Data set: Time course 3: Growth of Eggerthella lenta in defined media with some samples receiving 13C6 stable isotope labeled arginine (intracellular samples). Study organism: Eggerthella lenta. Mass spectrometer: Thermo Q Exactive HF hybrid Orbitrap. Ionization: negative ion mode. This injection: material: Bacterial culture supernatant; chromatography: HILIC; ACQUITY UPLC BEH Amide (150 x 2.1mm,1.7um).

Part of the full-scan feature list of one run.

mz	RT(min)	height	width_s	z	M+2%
138.0197	8.61	9.2e3	21	-	-
170.0459	8.61	8.1e3	45	-	-
190.9337	8.61	7.9e3	5	-	-
195.8554	8.63	1.8e4	41	-	-
210.0595	8.63	7.3e3	18	-	-
411.8815	8.64	1.6e4	41	-	-
116.9337	8.64	1.1e4	21	-	-
256.9208	8.64	8.5e3	6	-	-
388.8767	8.64	7.2e3	12	-	-
189.8579	8.65	2.4e4	64	-	-
98.9491	8.65	1.8e4	88	-	-
241.8992	8.65	1.1e4	59	-	-
213.0733	8.65	8.4e3	41	-	-
172.8303	8.66	2.4e4	43	-	-
135.0107	8.66	1.8e4	55	-	-
174.8287	8.66	1.2e4	36	-	-
126.8811	8.66	1.2e4	28	-	-
146.9979	8.67	3.0e4	16	-	-
212.1327	8.67	1.5e4	20	-	-
117.0423	8.67	1.4e4	29	-	-
234.8510	8.67	9.2e3	8	-	-
100.0405	8.67	7.5e3	41	-	-
113.0074	8.69	1.9e4	15	-	-
95.0252	8.69	8.9e3	72	-	-
143.0350	8.69	8.0e3	8	-	-
95.9762	8.69	7.7e3	5	-	-
197.8522	8.70	2.4e4	33	-	-
435.8944	8.70	8.2e3	11	-	-
112.0234	8.70	8.2e3	17	-	-
91.0302	8.70	7.9e3	16	-	-
116.0717	8.71	7.4e4	75	-	-
61.9798	8.71	2.5e4	8	-	-
240.9111	8.71	2.0e4	33	-	-
144.8932	8.71	1.7e4	17	-	-
61.9870	8.71	1.6e4	11	-	-
384.8625	8.71	1.5e4	26	-	-
237.8977	8.71	7.8e3	20	-	-
184.8686	8.71	7.5e3	21	-	-
310.9314	8.71	7.4e3	15	-	-
275.9062	8.73	2.2e4	85	-	-
